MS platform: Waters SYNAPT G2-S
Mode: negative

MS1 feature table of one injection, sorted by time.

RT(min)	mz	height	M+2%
5.79	373.149	1.9e3	-
5.79	362.161	1.6e3	-
5.79	193.035	1.0e3	-
5.79	243.123	1.0e3	-
5.79	460.226	7.8e2	-
5.79	379.175	6.2e2	-
5.79	435.127	5.7e2	-
5.79	393.154	4.5e2	-
5.81	287.185	2.6e3	-
5.81	287.149	2.5e3	-
5.81	345.154	1.8e3	-
5.81	301.146	1.3e3	-
5.81	301.127	1.2e3	-
5.81	237.150	6.9e2	-
5.81	225.150	5.8e2	-
5.81	1105.527	4.7e2	-
5.81	303.053	4.7e2	-
5.83	339.118	4.7e3	-
5.83	271.154	3.4e3	-
5.83	238.108	2.2e3	-
5.83	429.175	1.9e3	-
5.83	423.163	1.8e3	-
5.83	270.134	1.5e3	-
5.83	442.148	1.5e3	-
5.83	553.098	1.2e3	-
5.83	164.071	1.1e3	-
5.83	208.097	1.1e3	-
5.83	361.186	1.1e3	-
5.83	497.197	9.3e2	-
5.83	255.160	9.3e2	-
5.83	395.042	9.2e2	-
5.83	266.140	7.5e2	-
5.83	263.128	6.8e2	-
5.83	292.120	6.8e2	-
5.83	655.302	6.7e2	-
5.83	305.014	6.5e2	-
5.83	461.235	6.4e2	-
5.83	181.054	6.1e2	-
5.83	459.180	5.8e2	-
5.83	402.184	5.3e2	-
5.83	399.200	4.5e2	-
5.84	432.221	7.6e3	-
5.84	491.116	5.1e3	-
5.84	275.005	1.7e3	-
5.84	401.143	1.7e3	-
5.84	367.174	1.2e3	-
5.84	253.144	1.1e3	-
5.84	332.152	1.1e3	-
5.84	225.113	1.0e3	-
5.84	372.146	6.1e2	-
5.84	384.146	5.3e2	-
5.84	398.073	4.8e2	-
5.84	428.134	4.4e2	-
5.86	404.172	4.1e3	-
5.86	477.136	2.6e3	-
5.86	431.225	2.2e3	-
5.86	463.155	2.1e3	-
5.86	563.267	2.0e3	-
5.86	179.108	1.9e3	-
5.86	273.169	1.5e3	-
5.86	425.179	1.2e3	-
5.86	283.154	1.1e3	-
5.86	412.203	5.8e2	-
5.86	395.131	4.4e2	-
5.86	147.045	4.3e2	-
5.86	237.076	4.3e2	-
5.89	245.139	4.9e3	-
5.89	285.079	3.6e3	-
5.89	413.178	3.4e3	-
5.89	441.176	2.2e3	-
5.89	157.124	1.8e3	-
5.89	285.064	1.3e3	-
5.89	427.195	1.3e3	-
5.89	475.085	1.3e3	-
5.89	162.023	1.1e3	-
5.89	673.350	1.0e3	-
5.89	527.044	8.8e2	-
5.89	343.043	8.2e2	-
5.89	419.132	6.6e2	-
5.89	607.124	5.9e2	-
5.89	525.229	5.7e2	-
5.89	337.000	5.7e2	-
5.89	428.192	4.7e2	-
5.91	801.326	6.6e3	-
5.91	283.059	4.7e3	-
5.91	303.143	3.7e3	-
5.91	589.109	3.5e3	-
5.91	725.342	3.1e3	-
5.91	403.194	2.9e3	-
5.91	417.210	2.3e3	-
5.91	797.148	2.2e3	-
5.91	333.154	1.9e3	-
5.91	449.105	1.7e3	-
5.91	381.156	1.6e3	-
5.91	823.307	1.5e3	-
5.91	244.155	1.1e3	-
5.91	379.084	9.0e2	-
5.91	273.075	8.2e2	-
5.91	510.233	7.1e2	-
5.91	229.144	6.7e2	-
5.91	385.177	6.5e2	-
5.91	577.115	6.0e2	-
5.91	355.138	5.7e2	-
5.92	445.204	7.0e3	-
5.92	427.158	5.5e3	-
5.92	445.241	4.7e3	-
5.92	281.138	4.5e3	-
5.92	284.150	4.0e3	-
5.92	508.218	3.1e3	-
5.92	407.170	3.1e3	-
5.92	268.154	2.0e3	-
5.92	363.201	1.6e3	-
5.92	367.047	1.6e3	-
5.92	390.193	1.5e3	-
5.92	318.136	1.4e3	-
5.92	321.090	1.3e3	-
5.92	378.157	1.3e3	-
5.92	185.117	1.3e3	-
5.92	325.126	1.3e3	-
5.92	397.184	1.2e3	-
5.92	342.109	9.1e2	-
5.92	399.162	9.0e2	-
5.92	357.153	8.3e2	-
5.92	251.095	8.3e2	-
5.92	295.154	8.1e2	-
5.92	300.090	7.1e2	-
5.92	423.073	6.9e2	-
5.92	406.185	5.4e2	-
5.94	320.149	5.1e3	-
5.94	351.016	4.3e3	-
5.94	271.060	2.3e3	-
5.94	242.139	2.1e3	-
5.94	563.266	1.4e3	-
5.94	367.011	1.1e3	-
5.94	392.990	1.0e3	-
5.94	391.149	8.2e2	-
5.94	589.242	7.9e2	-
5.94	419.188	4.8e2	-
5.96	487.084	6.7e3	-
5.96	239.070	3.4e3	-
5.96	332.115	3.3e3	-
5.96	794.261	2.8e3	-
5.96	303.216	2.6e3	-
5.96	453.173	2.0e3	-
5.96	1103.519	1.3e3	29
5.96	821.315	1.1e3	-
5.96	371.112	1.0e3	-
5.96	163.039	6.2e2	-
5.96	555.110	4.8e2	-
5.96	321.134	4.4e2	-
5.98	358.131	7.7e3	-
5.98	291.143	3.7e3	-
5.98	481.159	3.6e3	-
5.98	525.030	3.6e3	-
5.98	250.111	1.9e3	-
5.98	397.094	1.3e3	-
5.98	403.158	1.3e3	-
5.98	240.123	1.1e3	-
5.98	287.090	6.7e2	-
5.98	497.075	5.5e2	-
5.99	388.177	7.0e3	-
5.99	267.123	4.3e3	-
5.99	299.055	3.2e3	-
5.99	364.178	2.9e3	-
5.99	529.061	1.7e3	-
5.99	183.102	1.6e3	-
5.99	463.156	1.4e3	-
5.99	291.088	1.0e3	-
5.99	199.097	9.0e2	-
5.99	443.225	8.4e2	-
5.99	499.173	7.9e2	-
5.99	283.118	7.9e2	-
5.99	444.167	6.2e2	-
6.01	199.133	6.1e3	-
6.01	346.131	4.9e3	-
6.01	197.154	3.2e3	-
6.01	285.170	2.0e3	-
6.01	486.176	1.9e3	-
6.01	401.179	1.9e3	-
6.01	461.106	1.4e3	-
6.01	313.165	1.1e3	-
6.01	227.128	1.1e3	-
6.01	344.152	1.0e3	-
6.01	267.160	9.9e2	-
6.01	353.032	9.4e2	-
6.01	513.067	9.3e2	-
6.01	405.210	7.8e2	-
6.01	327.106	6.7e2	-
6.01	445.168	5.0e2	-
6.03	342.136	6.5e3	-
6.03	229.017	6.0e3	-
6.03	495.219	5.1e3	-
6.03	409.183	5.0e3	-
6.03	415.194	4.9e3	-
6.03	263.004	4.4e3	11
6.03	198.113	4.1e3	-
6.03	351.052	4.1e3	-
6.03	200.129	2.7e3	-
6.03	432.223	2.4e3	-
6.03	451.216	2.4e3	-
